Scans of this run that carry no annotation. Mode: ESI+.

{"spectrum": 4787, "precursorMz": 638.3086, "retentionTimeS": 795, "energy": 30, "ms2": [[57.0707,13],[337.0229,14],[393.0855,15],[453.1216,24],[509.1844,100],[510.1877,27],[525.1793,26],[565.2471,25],[581.2415,31],[582.2451,13]]}

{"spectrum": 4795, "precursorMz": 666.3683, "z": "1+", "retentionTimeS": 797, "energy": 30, "ms2": [[223.0514,7],[279.1131,7],[453.1216,20],[454.1250,6],[509.1845,100],[510.1879,28],[565.2469,28],[566.2504,11],[621.3104,15],[622.3135,8]]}

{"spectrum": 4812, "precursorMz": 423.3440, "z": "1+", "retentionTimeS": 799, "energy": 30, "ms2": [[57.0707,100],[109.1013,5],[211.1114,4],[227.1063,4],[283.1688,9],[299.2364,6],[313.1793,4],[339.2311,11],[369.2418,7],[423.3437,47]]}

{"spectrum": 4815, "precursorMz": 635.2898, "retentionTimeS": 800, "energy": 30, "ms2": [[57.0707,39],[225.0307,100],[281.0932,55],[297.1246,49],[337.0230,27],[337.1556,71],[393.0854,32],[525.1794,67],[579.2258,23],[581.2416,95]]}

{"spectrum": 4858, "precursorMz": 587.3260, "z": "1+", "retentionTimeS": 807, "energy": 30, "ms2": [[57.0707,8],[59.0288,6],[83.0496,10],[399.1688,18],[400.1722,3],[475.1997,7],[531.2626,100],[532.2661,32],[533.2689,3],[587.3250,40]]}

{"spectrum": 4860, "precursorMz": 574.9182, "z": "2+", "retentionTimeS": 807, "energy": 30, "ms2": [[81.0704,18],[84.0813,16],[123.1169,72],[202.1071,47],[216.1228,65],[284.1853,21],[311.2943,19],[368.3517,100],[369.3549,25],[485.2846,18]]}

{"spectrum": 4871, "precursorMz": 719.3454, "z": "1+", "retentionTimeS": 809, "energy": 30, "ms2": [[100.1121,3],[123.1172,5],[184.0732,9],[409.1743,100],[409.2019,4],[410.1779,20],[455.1352,96],[456.1386,24],[661.3020,6],[719.3417,22]]}

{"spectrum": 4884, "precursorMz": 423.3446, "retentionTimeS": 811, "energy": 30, "ms2": [[57.0707,100],[211.1114,21],[267.1738,8],[271.1686,3],[283.1686,3],[321.2204,6],[323.2363,5],[339.2313,4],[341.2469,5],[367.2257,5]]}

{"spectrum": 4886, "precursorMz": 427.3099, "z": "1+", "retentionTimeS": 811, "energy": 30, "ms2": [[57.0707,100],[58.0741,9],[211.1114,19],[212.1147,8],[267.1739,5],[268.1771,3],[321.2206,5],[323.2371,3],[341.2468,3],[425.3039,3]]}

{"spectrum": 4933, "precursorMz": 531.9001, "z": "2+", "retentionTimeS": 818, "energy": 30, "ms2": [[81.0704,12],[109.1015,9],[123.1168,43],[130.0862,100],[202.1070,28],[284.1845,10],[311.2934,10],[368.3515,65],[369.3549,17],[851.6341,9]]}

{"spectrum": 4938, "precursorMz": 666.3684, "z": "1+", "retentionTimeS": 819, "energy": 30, "ms2": [[69.0341,5],[223.0511,3],[279.1136,3],[297.1243,6],[335.1765,3],[565.2466,14],[566.2502,5],[621.3093,100],[622.3126,41],[623.3161,3]]}

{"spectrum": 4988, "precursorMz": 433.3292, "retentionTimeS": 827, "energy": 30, "ms2": [[109.1013,4],[123.1168,2],[139.0751,3],[149.1323,3],[151.1479,4],[181.0707,15],[195.1376,16],[237.0787,100],[238.0788,14],[299.0611,3]]}

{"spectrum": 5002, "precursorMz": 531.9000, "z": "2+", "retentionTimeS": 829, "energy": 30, "ms2": [[81.0704,11],[83.0860,10],[84.0812,8],[123.1169,36],[130.0862,100],[202.1070,30],[311.2939,11],[368.3516,57],[369.3553,16],[851.6342,10]]}

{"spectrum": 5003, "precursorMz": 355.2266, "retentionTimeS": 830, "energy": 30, "ms2": [[57.0707,8],[73.0474,16],[91.0578,100],[123.1168,6],[268.9774,6],[285.0090,45],[286.0091,10],[287.0051,5],[303.0196,9],[355.2259,58]]}

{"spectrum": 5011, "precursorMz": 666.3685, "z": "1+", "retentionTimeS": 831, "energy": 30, "ms2": [[57.0707,6],[69.0342,6],[123.1169,4],[223.0514,4],[297.1250,6],[565.2470,12],[566.2490,3],[621.3097,100],[622.3135,41]]}

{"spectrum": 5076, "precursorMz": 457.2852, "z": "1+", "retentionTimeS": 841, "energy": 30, "ms2": [[57.0707,18],[177.0907,10],[233.1532,16],[237.0790,5],[253.0185,5],[339.2310,5],[345.1606,24],[346.1645,6],[401.2233,100],[402.2264,32]]}

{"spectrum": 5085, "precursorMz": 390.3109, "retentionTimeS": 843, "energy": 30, "ms2": [[57.0707,12],[71.0862,15],[149.0231,100],[150.0264,5],[167.0336,9]]}

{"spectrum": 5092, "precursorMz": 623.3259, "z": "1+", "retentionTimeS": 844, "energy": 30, "ms2": [[244.9969,22],[315.1349,37],[321.0283,12],[337.1919,100],[338.1953,21],[353.1868,13],[371.1972,16],[377.0903,12],[433.1531,46],[623.3243,17]]}

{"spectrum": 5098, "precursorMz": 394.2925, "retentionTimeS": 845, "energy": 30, "ms2": [[57.0707,19],[58.0741,4],[69.0706,4],[71.0862,22],[72.0895,6],[149.0231,100],[150.0264,60],[151.0273,9],[167.0336,9],[168.0369,5]]}

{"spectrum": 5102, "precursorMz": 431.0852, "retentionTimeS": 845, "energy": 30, "ms2": [[73.0474,19],[91.0578,100],[167.0552,55],[168.0537,7],[225.0426,6],[342.9964,7],[359.0276,57],[360.0277,36],[361.0247,31],[362.0248,7]]}

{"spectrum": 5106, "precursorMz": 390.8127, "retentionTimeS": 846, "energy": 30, "ms2": [[57.0707,13],[71.0862,16],[149.0231,100],[150.0264,8],[167.0336,8]]}

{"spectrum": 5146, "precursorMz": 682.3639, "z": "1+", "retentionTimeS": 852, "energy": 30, "ms2": [[315.1349,7],[353.1868,6],[361.0956,6],[417.1583,6],[449.1476,6],[581.2418,10],[582.2448,4],[637.3039,100],[638.3073,42],[639.3101,4]]}

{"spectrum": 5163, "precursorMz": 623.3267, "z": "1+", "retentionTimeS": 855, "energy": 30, "ms2": [[165.0308,12],[315.1349,100],[316.1382,15],[337.1918,16],[353.1870,24],[361.0958,43],[371.1973,28],[417.1581,60],[418.1616,16],[623.3237,9]]}

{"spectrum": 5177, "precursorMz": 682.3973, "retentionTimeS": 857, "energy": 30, "ms2": [[70.9228,2],[353.1867,5],[449.1474,6],[581.2411,10],[581.2798,2],[582.2437,3],[637.3038,100],[638.3069,39],[639.3102,3]]}

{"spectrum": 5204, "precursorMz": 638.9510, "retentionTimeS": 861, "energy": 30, "ms2": [[57.0707,11],[83.0496,12],[147.1167,5],[271.2050,5],[353.1866,7],[449.1479,36],[450.1517,13],[581.2419,36],[582.2451,20],[637.3042,100]]}

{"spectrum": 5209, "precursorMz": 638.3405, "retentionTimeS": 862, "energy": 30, "ms2": [[57.0707,26],[83.0496,30],[147.1164,12],[271.2050,12],[353.1866,13],[449.1479,88],[450.1517,18],[581.2417,100],[582.2448,44],[583.2477,11]]}

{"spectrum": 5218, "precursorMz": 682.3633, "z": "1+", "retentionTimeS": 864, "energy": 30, "ms2": [[70.9229,2],[83.0496,3],[353.1870,4],[369.1816,5],[449.1483,6],[581.2413,10],[582.2441,4],[637.3041,100],[638.3077,42],[639.3087,4]]}

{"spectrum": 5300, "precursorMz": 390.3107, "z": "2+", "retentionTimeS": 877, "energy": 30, "ms2": [[57.0707,27],[71.0862,28],[95.0859,15],[109.1013,19],[123.1168,42],[130.0862,41],[149.0231,100],[167.0336,15],[361.2789,40],[368.3515,22]]}

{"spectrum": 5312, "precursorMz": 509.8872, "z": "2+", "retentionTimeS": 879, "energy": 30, "ms2": [[81.0704,20],[95.0859,19],[123.1168,100],[202.1070,36],[311.2935,25],[326.2682,50],[326.7698,21],[368.3515,68],[369.2378,32],[369.3551,18]]}

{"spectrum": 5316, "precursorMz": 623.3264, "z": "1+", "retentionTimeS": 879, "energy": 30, "ms2": [[165.0309,11],[175.0151,6],[315.1347,100],[316.1382,14],[353.1867,26],[361.0955,44],[371.1973,32],[372.2009,7],[417.1580,68],[418.1613,14]]}

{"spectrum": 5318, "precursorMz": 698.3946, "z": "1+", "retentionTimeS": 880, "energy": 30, "ms2": [[315.1347,58],[316.1381,9],[353.1866,21],[361.0953,20],[371.1971,61],[372.2008,14],[417.1580,100],[418.1614,25],[567.2626,10],[623.3253,17]]}

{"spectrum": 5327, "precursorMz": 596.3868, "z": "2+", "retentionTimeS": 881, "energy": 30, "ms2": [[105.0701,89],[123.1168,71],[202.1071,49],[283.2625,48],[312.2527,95],[312.7542,40],[340.3203,100],[341.3238,24],[396.3829,20],[570.2693,27]]}

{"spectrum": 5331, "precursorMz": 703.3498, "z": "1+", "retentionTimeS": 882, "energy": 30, "ms2": [[105.0700,7],[119.0491,4],[384.3251,23],[385.3284,12],[393.1790,92],[394.1826,21],[439.1397,100],[440.1427,18],[645.3049,6],[703.3474,23]]}

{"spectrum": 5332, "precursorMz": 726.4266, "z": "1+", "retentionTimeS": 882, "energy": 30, "ms2": [[315.1346,50],[353.1865,18],[361.0952,18],[369.1819,10],[371.1972,49],[372.2003,13],[417.1578,100],[418.1613,21],[567.2621,12],[623.3240,16]]}

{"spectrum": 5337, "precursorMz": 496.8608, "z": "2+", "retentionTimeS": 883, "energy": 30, "ms2": [[123.1168,95],[184.1328,27],[202.1070,62],[283.2625,52],[312.2526,100],[312.7541,39],[340.3202,94],[341.3233,25],[371.2165,37],[383.2571,34]]}

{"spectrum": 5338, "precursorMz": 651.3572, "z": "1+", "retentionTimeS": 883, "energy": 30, "ms2": [[89.0600,9],[165.0308,33],[297.1242,19],[353.1867,100],[354.1901,21],[361.2785,11],[539.2305,19],[595.2934,35],[596.2972,14],[651.3561,16]]}

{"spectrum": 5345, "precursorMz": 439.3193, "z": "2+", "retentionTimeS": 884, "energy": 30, "ms2": [[71.0862,12],[109.1013,12],[123.1167,26],[195.1376,100],[202.1070,13],[211.1113,50],[255.1583,49],[267.1737,26],[385.2365,12],[441.2987,14]]}

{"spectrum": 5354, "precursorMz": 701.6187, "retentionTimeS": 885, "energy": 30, "ms2": [[105.0701,6],[316.1385,5],[384.3250,30],[385.3285,8],[393.1792,94],[401.3517,5],[418.1609,7],[419.1642,7],[439.1400,100],[645.3066,6]]}

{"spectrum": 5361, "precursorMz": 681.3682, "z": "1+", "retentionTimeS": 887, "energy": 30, "ms2": [[165.0309,8],[315.1348,100],[316.1382,17],[353.1867,23],[361.0955,38],[362.0989,6],[371.1973,49],[372.2005,11],[417.1580,97],[418.1614,20]]}

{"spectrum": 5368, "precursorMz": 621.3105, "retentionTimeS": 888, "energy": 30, "ms2": [[165.0309,10],[175.0150,5],[231.0775,5],[297.1245,5],[315.1348,100],[353.1867,24],[361.0956,43],[371.1973,35],[417.1581,76],[565.2468,5]]}

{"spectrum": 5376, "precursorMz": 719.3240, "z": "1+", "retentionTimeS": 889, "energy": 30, "ms2": [[119.0493,9],[165.0309,11],[184.0731,71],[353.1866,22],[369.1816,13],[409.1532,100],[410.1566,26],[455.1142,53],[456.1182,13],[719.3207,41]]}

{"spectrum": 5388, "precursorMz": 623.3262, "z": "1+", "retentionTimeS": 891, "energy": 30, "ms2": [[165.0308,13],[315.1348,100],[316.1382,16],[353.1868,26],[361.0955,45],[362.0987,7],[371.1973,31],[372.2010,7],[417.1581,69],[418.1613,14]]}

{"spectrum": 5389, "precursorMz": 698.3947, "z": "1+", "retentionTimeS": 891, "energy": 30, "ms2": [[315.1348,60],[353.1870,19],[361.0955,19],[371.1973,62],[372.2005,12],[417.1581,100],[418.1614,21],[567.2625,9],[623.3247,18],[624.3280,9]]}

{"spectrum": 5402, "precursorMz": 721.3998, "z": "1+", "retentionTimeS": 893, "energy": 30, "ms2": [[83.0497,17],[181.0258,32],[184.0731,51],[313.1191,21],[353.1871,15],[369.1817,100],[370.1855,21],[609.2739,15],[665.3357,28],[721.3969,22]]}

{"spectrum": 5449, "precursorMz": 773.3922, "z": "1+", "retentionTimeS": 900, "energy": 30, "ms2": [[86.0969,4],[113.0962,15],[184.0731,36],[409.1742,100],[410.1780,17],[455.1352,84],[456.1376,15],[661.3017,60],[662.3062,15],[773.3879,13]]}

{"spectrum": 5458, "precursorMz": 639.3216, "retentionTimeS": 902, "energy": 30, "ms2": [[57.0707,6],[111.0442,6],[119.0491,100],[120.0524,8],[331.1298,18],[369.1815,4],[377.0905,7],[387.1924,5],[433.1527,9],[585.3106,8]]}

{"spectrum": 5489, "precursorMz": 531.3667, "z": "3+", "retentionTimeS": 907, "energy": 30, "ms2": [[120.0575,27],[122.0545,10],[123.1169,25],[130.0862,21],[202.1071,34],[293.1355,24],[340.3206,35],[368.3517,16],[485.2850,12],[531.3651,100]]}

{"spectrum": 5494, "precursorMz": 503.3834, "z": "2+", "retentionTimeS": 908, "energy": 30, "ms2": [[81.0703,38],[111.0442,35],[123.1168,94],[140.1068,37],[202.1071,57],[311.2941,43],[326.2685,75],[326.7701,63],[356.2300,49],[368.3516,100]]}

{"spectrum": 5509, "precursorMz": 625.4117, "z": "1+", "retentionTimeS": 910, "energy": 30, "ms2": [[57.0707,5],[105.0701,100],[106.0735,8],[119.0492,5],[315.1350,11],[316.1385,4],[337.1920,15],[338.1956,7],[417.1583,4],[433.1535,6]]}

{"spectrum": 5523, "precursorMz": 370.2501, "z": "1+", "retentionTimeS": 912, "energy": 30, "ms2": [[57.0704,30],[91.0578,16],[258.1246,6],[285.0092,9],[299.1636,18],[314.1869,100],[315.1904,26],[355.2261,12],[368.2334,4],[370.2496,26]]}

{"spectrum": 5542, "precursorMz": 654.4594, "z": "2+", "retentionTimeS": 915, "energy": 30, "ms2": [[120.0575,68],[122.0545,23],[123.1168,57],[166.1588,32],[202.1072,20],[284.1851,36],[340.3204,100],[341.3236,21],[485.2853,27],[1106.7819,17]]}

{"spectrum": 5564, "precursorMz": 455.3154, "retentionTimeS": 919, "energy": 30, "ms2": [[57.0707,51],[187.0751,98],[215.0699,74],[233.0804,6],[243.1376,13],[271.1323,100],[272.1359,4],[327.1949,7],[339.2313,4],[367.2262,4]]}

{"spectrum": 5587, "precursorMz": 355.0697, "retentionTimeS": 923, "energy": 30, "ms2": [[57.0707,6],[69.0706,100],[70.0739,8],[71.0862,4],[83.0860,3],[85.1016,3],[91.0577,7],[95.0858,3],[97.1015,2],[285.0090,3]]}

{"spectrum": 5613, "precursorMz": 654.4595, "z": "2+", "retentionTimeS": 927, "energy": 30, "ms2": [[120.0575,75],[122.0545,19],[123.1169,51],[166.1589,30],[202.1071,40],[284.1852,17],[340.3205,100],[341.3240,23],[485.2853,16],[1106.7838,14]]}

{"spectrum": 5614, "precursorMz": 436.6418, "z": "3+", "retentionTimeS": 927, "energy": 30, "ms2": [[95.0859,31],[97.1015,25],[109.1014,47],[111.1170,31],[120.0575,88],[122.0545,29],[123.1168,100],[202.1071,87],[340.3205,83],[381.2415,49]]}

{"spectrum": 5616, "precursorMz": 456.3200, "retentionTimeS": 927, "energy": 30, "ms2": [[57.0707,74],[187.0750,100],[188.0784,13],[215.0699,80],[243.1376,13],[271.1323,97],[272.1356,20],[398.2438,14],[399.2508,12],[456.3179,90]]}

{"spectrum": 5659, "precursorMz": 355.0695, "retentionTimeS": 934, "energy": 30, "ms2": [[69.0706,100],[70.0739,9],[73.0474,3],[91.0577,6],[285.0089,4]]}

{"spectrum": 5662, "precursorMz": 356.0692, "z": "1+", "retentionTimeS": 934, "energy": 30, "ms2": [[57.0707,3],[69.0706,100],[70.0739,30],[73.0475,13],[91.0578,53],[92.0574,3],[285.0090,22],[286.0090,6],[287.0053,4],[303.0197,4]]}

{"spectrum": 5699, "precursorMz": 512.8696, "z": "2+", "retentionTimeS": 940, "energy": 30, "ms2": [[120.0575,67],[122.0545,22],[123.1169,30],[138.0548,21],[202.1071,17],[237.0789,62],[238.0790,63],[239.0752,100],[240.0762,45],[340.3205,44]]}

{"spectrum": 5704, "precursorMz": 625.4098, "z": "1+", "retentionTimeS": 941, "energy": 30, "ms2": [[105.0701,100],[106.0734,8],[119.0492,3]]}

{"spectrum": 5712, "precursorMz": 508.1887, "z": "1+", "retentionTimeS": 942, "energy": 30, "ms2": [[237.0789,100],[238.0789,16],[239.0752,3],[311.0975,2]]}

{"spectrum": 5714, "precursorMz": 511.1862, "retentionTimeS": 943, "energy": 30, "ms2": [[84.0813,3],[120.0575,23],[123.1169,9],[138.0547,3],[202.1068,6],[237.0789,100],[238.0789,54],[239.0752,55],[240.0757,8],[340.3203,15]]}

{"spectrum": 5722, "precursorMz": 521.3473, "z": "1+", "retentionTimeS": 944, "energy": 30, "ms2": [[91.0578,37],[119.0492,82],[167.0552,50],[223.0633,46],[225.0425,36],[264.2680,12],[299.0611,100],[300.0615,49],[301.0577,27],[344.9757,11]]}

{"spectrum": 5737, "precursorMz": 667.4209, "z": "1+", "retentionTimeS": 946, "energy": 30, "ms2": [[57.0707,3],[71.0863,3],[81.0340,2],[95.0859,3],[105.0700,2],[111.0442,7],[119.0492,100],[120.0526,8],[184.0730,3]]}

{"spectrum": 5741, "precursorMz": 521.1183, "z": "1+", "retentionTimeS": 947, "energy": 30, "ms2": [[91.0578,23],[111.0442,11],[119.0492,100],[167.0552,30],[223.0633,45],[225.0425,35],[264.2682,9],[299.0611,87],[300.0612,25],[301.0576,10]]}

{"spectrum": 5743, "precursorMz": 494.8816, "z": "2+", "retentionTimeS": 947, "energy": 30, "ms2": [[81.0704,24],[83.0860,22],[84.0813,100],[95.0859,25],[109.1013,29],[123.1169,69],[184.0731,25],[202.1070,25],[237.0789,48],[340.3203,66]]}

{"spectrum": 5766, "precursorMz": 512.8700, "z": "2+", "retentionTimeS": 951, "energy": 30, "ms2": [[84.0813,25],[120.0575,100],[122.0545,34],[123.1169,44],[202.1071,32],[284.1850,11],[340.3204,69],[341.3239,17],[567.3633,12],[823.6033,20]]}

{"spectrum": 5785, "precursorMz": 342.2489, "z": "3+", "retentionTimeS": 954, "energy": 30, "ms2": [[81.0704,27],[120.0575,100],[122.0545,36],[123.1168,96],[202.1071,53],[202.1213,29],[283.2626,30],[312.2527,23],[340.3205,59],[340.3561,44]]}

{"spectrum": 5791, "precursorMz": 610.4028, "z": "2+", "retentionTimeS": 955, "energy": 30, "ms2": [[105.0701,97],[123.1169,71],[184.0731,26],[202.1071,47],[311.2939,48],[326.2684,75],[326.7704,42],[368.3517,100],[369.3552,27],[570.2693,32]]}

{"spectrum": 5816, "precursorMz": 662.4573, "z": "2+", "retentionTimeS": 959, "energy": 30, "ms2": [[100.0760,10],[123.1169,20],[136.0522,9],[184.0732,100],[202.1071,20],[283.2627,8],[340.3204,45],[341.3240,8],[453.8423,10],[485.2850,10]]}

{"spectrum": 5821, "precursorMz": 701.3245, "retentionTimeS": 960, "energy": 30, "ms2": [[86.0969,8],[105.0700,4],[146.9817,3],[184.0731,100],[185.0764,3],[340.0042,5],[355.2985,3],[384.3253,20],[385.3287,5],[401.3513,3]]}

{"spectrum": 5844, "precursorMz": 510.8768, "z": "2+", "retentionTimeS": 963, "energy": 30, "ms2": [[81.0705,22],[95.0859,21],[123.1169,98],[202.1071,68],[311.2937,45],[326.2685,100],[326.7702,36],[368.3517,80],[369.3553,22],[371.2171,36]]}

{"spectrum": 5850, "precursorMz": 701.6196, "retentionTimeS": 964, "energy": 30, "ms2": [[86.0969,7],[105.0701,2],[146.9815,2],[184.0731,100],[185.0765,4],[384.3252,12],[385.3287,3],[401.3521,2]]}

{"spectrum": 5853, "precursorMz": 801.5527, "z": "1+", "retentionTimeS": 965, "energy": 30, "ms2": [[57.0706,2],[86.0969,5],[184.0731,38],[219.1739,100],[220.1773,14],[633.1989,3]]}

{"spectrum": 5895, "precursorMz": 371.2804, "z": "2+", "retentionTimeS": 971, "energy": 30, "ms2": [[80.0267,19],[91.0578,91],[120.0575,100],[122.0545,34],[123.1168,63],[283.2626,21],[285.0090,36],[340.3202,65],[369.2370,43],[540.4252,25]]}

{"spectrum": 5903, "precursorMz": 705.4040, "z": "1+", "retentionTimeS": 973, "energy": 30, "ms2": [[84.0813,12],[86.0969,5],[165.0310,8],[184.0731,100],[185.0764,10],[297.1243,5],[353.1869,19],[649.3409,14],[650.3441,5],[705.4033,13]]}

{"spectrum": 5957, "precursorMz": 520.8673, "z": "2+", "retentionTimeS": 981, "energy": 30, "ms2": [[85.1016,27],[105.0007,64],[106.9965,77],[123.1168,60],[136.0522,56],[202.1070,38],[264.2680,40],[283.2627,38],[312.2527,47],[340.3203,100]]}

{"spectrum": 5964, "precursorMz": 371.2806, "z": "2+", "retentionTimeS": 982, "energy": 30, "ms2": [[80.0267,18],[81.0704,12],[120.0575,100],[122.0545,33],[123.1168,57],[283.2625,17],[340.3202,63],[341.3237,16],[540.4249,28],[541.4286,9]]}

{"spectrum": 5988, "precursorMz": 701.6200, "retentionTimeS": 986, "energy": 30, "ms2": [[86.0969,7],[146.9816,6],[184.0731,100],[185.0765,4]]}

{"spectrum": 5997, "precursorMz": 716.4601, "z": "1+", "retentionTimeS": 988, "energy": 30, "ms2": [[86.0969,17],[95.0859,3],[105.0701,4],[119.0492,21],[120.0525,3],[162.9554,19],[184.0731,100],[615.3563,3],[671.4200,5],[672.4205,3]]}

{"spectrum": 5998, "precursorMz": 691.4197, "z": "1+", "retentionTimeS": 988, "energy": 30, "ms2": [[86.0969,5],[184.0731,100],[185.0765,8],[691.4169,13]]}

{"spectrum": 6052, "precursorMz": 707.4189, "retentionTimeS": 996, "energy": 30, "ms2": [[86.0969,5],[124.9998,2],[184.0731,100],[185.0764,18],[186.0772,5],[353.1866,3]]}

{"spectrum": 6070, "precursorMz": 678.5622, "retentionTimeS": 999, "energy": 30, "ms2": [[86.0969,4],[184.0730,100],[185.0764,7]]}

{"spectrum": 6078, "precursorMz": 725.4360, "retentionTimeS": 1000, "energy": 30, "ms2": [[74.0971,5],[86.0969,10],[116.9681,26],[146.9816,30],[184.0733,9],[195.0359,100],[196.0392,6],[353.1868,4],[521.4561,6],[543.4377,7]]}

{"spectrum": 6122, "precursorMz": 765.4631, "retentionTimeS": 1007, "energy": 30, "ms2": [[83.0497,23],[181.0258,38],[184.0731,71],[313.1193,18],[341.2234,26],[369.1819,100],[370.1852,19],[653.3356,15],[709.3980,30],[710.4017,14]]}

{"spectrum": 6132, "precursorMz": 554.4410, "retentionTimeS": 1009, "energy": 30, "ms2": [[263.1975,5],[312.1725,2],[313.1801,100],[314.1834,21],[315.1760,3]]}

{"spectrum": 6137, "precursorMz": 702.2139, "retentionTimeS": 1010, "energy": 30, "ms2": [[86.0969,5],[91.0577,2],[184.0731,100],[185.0765,4],[355.0691,2]]}

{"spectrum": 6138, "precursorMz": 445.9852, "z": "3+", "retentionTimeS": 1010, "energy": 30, "ms2": [[120.0575,100],[122.0545,34],[123.1168,79],[202.1071,50],[284.1851,21],[311.2937,18],[359.0278,25],[367.3075,15],[368.3516,59],[485.2855,15]]}

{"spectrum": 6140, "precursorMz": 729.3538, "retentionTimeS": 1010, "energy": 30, "ms2": [[86.0969,5],[184.0731,100]]}

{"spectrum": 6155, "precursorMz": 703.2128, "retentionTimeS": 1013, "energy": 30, "ms2": [[86.0969,4],[184.0730,100]]}

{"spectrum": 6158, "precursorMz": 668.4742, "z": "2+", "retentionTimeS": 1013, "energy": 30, "ms2": [[105.0701,16],[120.0575,70],[122.0545,22],[123.1168,51],[166.1588,30],[202.1070,40],[284.1850,21],[368.3515,100],[369.3548,27],[485.2850,18]]}

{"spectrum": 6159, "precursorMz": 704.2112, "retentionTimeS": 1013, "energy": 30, "ms2": [[86.0969,5],[184.0730,100],[185.0764,4]]}

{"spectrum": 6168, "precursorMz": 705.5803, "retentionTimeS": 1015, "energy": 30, "ms2": [[86.0969,5],[184.0731,100],[185.0764,6]]}

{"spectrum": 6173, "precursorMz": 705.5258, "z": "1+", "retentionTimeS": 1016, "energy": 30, "ms2": [[86.0969,5],[184.0731,100],[185.0764,7]]}

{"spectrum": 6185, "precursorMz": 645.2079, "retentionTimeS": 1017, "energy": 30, "ms2": [[91.0578,100],[237.0788,54],[238.0789,21],[285.0091,30],[287.0056,18],[299.0611,34],[300.0613,22],[355.0691,37],[356.0695,40],[357.0664,39]]}

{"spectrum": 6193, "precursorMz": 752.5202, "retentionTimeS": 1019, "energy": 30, "ms2": [[86.0969,8],[146.9816,13],[184.0731,100],[185.0766,2],[569.4532,3]]}

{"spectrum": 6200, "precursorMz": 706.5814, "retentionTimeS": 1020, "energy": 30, "ms2": [[86.0969,4],[184.0731,100],[185.0765,12],[186.0773,3]]}

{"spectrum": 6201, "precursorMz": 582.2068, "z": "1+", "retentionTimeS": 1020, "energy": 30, "ms2": [[237.0789,100],[238.0790,15],[239.0752,2],[311.0974,6]]}

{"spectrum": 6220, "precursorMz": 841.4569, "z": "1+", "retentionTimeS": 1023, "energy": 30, "ms2": [[184.0730,30],[313.1192,14],[369.1817,31],[393.0852,32],[561.1423,21],[617.2052,96],[618.2089,35],[673.2677,100],[674.2715,39],[729.3295,10]]}

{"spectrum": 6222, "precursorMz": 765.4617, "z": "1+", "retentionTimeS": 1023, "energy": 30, "ms2": [[57.0707,5],[86.0969,6],[181.0257,10],[184.0730,100],[185.0764,7],[369.1817,33],[370.1854,6],[709.3977,19],[710.4010,8],[765.4603,13]]}

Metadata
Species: Cricetulus griseus
Acquired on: Thermo Q Exactive Orbitrap
Study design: Lipidomics of Golgi membrane from Chinese hamster ovary cells to detect short acyl chain phosphatidylcholines. The finding suggests how short phosphatidic acid and diacylglycerol could be generated for COPI vesicle fission. Only one run is present, so there is no comparison.
Run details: material: Golgi membrane from CHO cells; extract: acidified chloroform/methanol (1:2); chromatography: Reversed phase; ACQUITY BEH C8 column (2.1 × 100 mm, 1.7 µm); Golgi membrane sample
Study: Analysis of short chain phosphatidylcholine (PC) on the Golgi membrane
